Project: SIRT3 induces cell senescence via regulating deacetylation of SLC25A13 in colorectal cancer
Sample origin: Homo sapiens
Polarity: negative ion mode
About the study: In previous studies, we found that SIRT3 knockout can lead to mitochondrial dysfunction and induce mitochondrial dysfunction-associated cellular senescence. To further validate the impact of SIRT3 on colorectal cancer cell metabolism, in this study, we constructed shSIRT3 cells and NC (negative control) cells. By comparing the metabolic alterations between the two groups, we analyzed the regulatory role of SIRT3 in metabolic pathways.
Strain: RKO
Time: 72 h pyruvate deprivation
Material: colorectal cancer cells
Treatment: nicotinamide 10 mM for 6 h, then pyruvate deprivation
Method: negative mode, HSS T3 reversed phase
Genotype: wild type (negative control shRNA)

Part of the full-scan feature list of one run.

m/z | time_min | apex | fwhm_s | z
700.0297 | 5.45 | 2.7e5 | 35 | 1
370.0545 | 5.45 | 2.5e5 | 15 | -
290.0982 | 5.45 | 2.2e5 | 13 | -
96.8354 | 5.45 | 2.0e5 | 9 | -
655.1068 | 5.45 | 1.7e5 | 35 | 1
354.0598 | 5.47 | 1.2e6 | 14 | 1
304.0595 | 5.47 | 1.0e6 | 16 | -
649.0903 | 5.47 | 6.6e5 | 21 | 1
144.0647 | 5.47 | 6.2e5 | 46 | -
709.1168 | 5.47 | 4.1e5 | 19 | -
305.0852 | 5.47 | 3.9e5 | 12 | -
635.1222 | 5.47 | 2.9e5 | 26 | -
288.0825 | 5.47 | 2.8e5 | 13 | -
665.5563 | 5.47 | 2.2e5 | 12 | -
322.0700 | 5.49 | 1.5e6 | 15 | 1
917.2173 | 5.49 | 5.6e5 | 11 | 2
305.0436 | 5.49 | 4.6e5 | 21 | -
96.8365 | 5.49 | 2.4e5 | 4 | -
662.0574 | 5.49 | 2.3e5 | 17 | 1
152.7868 | 5.49 | 2.1e5 | 16 | -
318.0928 | 5.49 | 1.8e5 | 8 | -
610.6543 | 5.49 | 1.6e5 | 15 | -
122.0228 | 5.50 | 1.0e6 | 10 | -
103.0381 | 5.50 | 3.7e5 | 13 | -
321.0619 | 5.50 | 2.3e5 | 14 | -
636.6004 | 5.50 | 1.6e5 | 10 | -
637.5976 | 5.52 | 1.7e6 | 16 | 2
634.1270 | 5.52 | 8.0e5 | 22 | -
664.5568 | 5.52 | 2.7e5 | 15 | -
630.1154 | 5.52 | 1.9e5 | 15 | 2
101.0225 | 5.54 | 2.0e6 | 14 | -
91.0018 | 5.54 | 9.6e5 | 20 | -
96.9582 | 5.54 | 9.4e5 | 39 | -
611.1838 | 5.54 | 4.0e5 | 15 | -
336.0493 | 5.56 | 2.5e5 | 15 | -
96.8358 | 5.56 | 2.4e5 | 5 | -
309.1080 | 5.56 | 1.9e5 | 14 | -
191.0181 | 5.56 | 1.6e5 | 23 | -
103.9183 | 5.64 | 4.7e5 | 16 | -
262.1284 | 5.64 | 2.9e5 | 30 | -
187.8593 | 5.68 | 3.3e5 | 29 | -
189.8564 | 5.68 | 1.9e5 | 13 | -
122.0228 | 5.73 | 1.1e6 | 5 | -
224.8255 | 5.73 | 4.2e5 | 101 | -
103.0382 | 5.73 | 3.7e5 | 11 | -
101.0225 | 5.74 | 2.0e6 | 6 | -
134.0453 | 5.74 | 2.0e6 | 15 | -
96.9677 | 5.74 | 1.9e6 | 20 | -
129.0174 | 5.74 | 8.5e5 | 10 | -
131.0331 | 5.74 | 8.5e5 | 12 | 1
214.8785 | 5.74 | 3.8e5 | 12 | 1
144.0647 | 5.76 | 6.7e5 | 77 | 1
191.9446 | 5.78 | 1.9e5 | 15 | -
131.0331 | 5.79 | 8.1e5 | 6 | 1
119.0331 | 5.79 | 3.6e5 | 4 | -
96.9677 | 5.86 | 1.8e6 | 7 | -
103.9183 | 5.86 | 6.9e5 | 20 | -
193.8140 | 5.90 | 1.5e5 | 71 | -
134.0453 | 5.91 | 1.9e6 | 14 | -
131.0331 | 5.93 | 8.5e5 | 31 | -
145.0488 | 5.93 | 6.5e5 | 85 | -
119.0331 | 5.95 | 3.1e5 | 24 | -
101.0225 | 5.96 | 1.9e6 | 12 | -
96.9677 | 5.98 | 1.9e6 | 8 | -
116.9266 | 5.98 | 1.1e6 | 66 | -
187.9402 | 5.98 | 2.3e5 | 133 | -
224.9199 | 6.00 | 5.2e5 | 128 | 1
103.9183 | 6.03 | 7.0e5 | 14 | -
252.9150 | 6.03 | 6.1e5 | 98 | -
201.8005 | 6.03 | 3.6e5 | 71 | -
101.0225 | 6.05 | 1.9e6 | 4 | -
174.9543 | 6.05 | 1.1e6 | 278 | -
222.8284 | 6.05 | 4.4e5 | 101 | -
376.0648 | 6.06 | 4.1e5 | 32 | 1
177.0210 | 6.15 | 2.4e5 | 25 | -
427.0049 | 6.15 | 1.7e5 | 18 | -
345.0785 | 6.16 | 4.9e5 | 21 | -
372.0781 | 6.16 | 2.2e5 | 19 | -
160.0597 | 6.20 | 5.2e5 | 32 | -
96.9677 | 6.23 | 1.8e6 | 13 | -
256.0926 | 6.25 | 2.4e5 | 17 | -
119.0330 | 6.27 | 2.7e5 | 5 | -
302.0981 | 6.27 | 1.7e5 | 12 | -
96.9582 | 6.28 | 7.9e5 | 51 | -
96.9677 | 6.35 | 1.8e6 | 16 | -
127.0130 | 6.35 | 1.5e6 | 68 | -
122.0228 | 6.35 | 1.2e6 | 10 | -
91.0018 | 6.35 | 1.1e6 | 14 | -
129.0538 | 6.35 | 5.6e5 | 12 | -
247.0382 | 6.35 | 1.7e5 | 26 | -
119.0331 | 6.37 | 3.8e5 | 52 | -
321.0479 | 6.42 | 2.0e6 | 53 | 1
116.9266 | 6.42 | 1.1e6 | 19 | -
383.1127 | 6.43 | 1.5e6 | 20 | 1
399.1075 | 6.43 | 3.0e5 | 21 | -
103.9183 | 6.50 | 7.1e5 | 19 | -
146.9367 | 6.50 | 3.8e5 | 165 | -
234.8544 | 6.50 | 1.6e5 | 92 | -
259.1287 | 6.50 | 1.6e5 | 15 | -
178.9761 | 6.52 | 2.6e5 | 112 | -
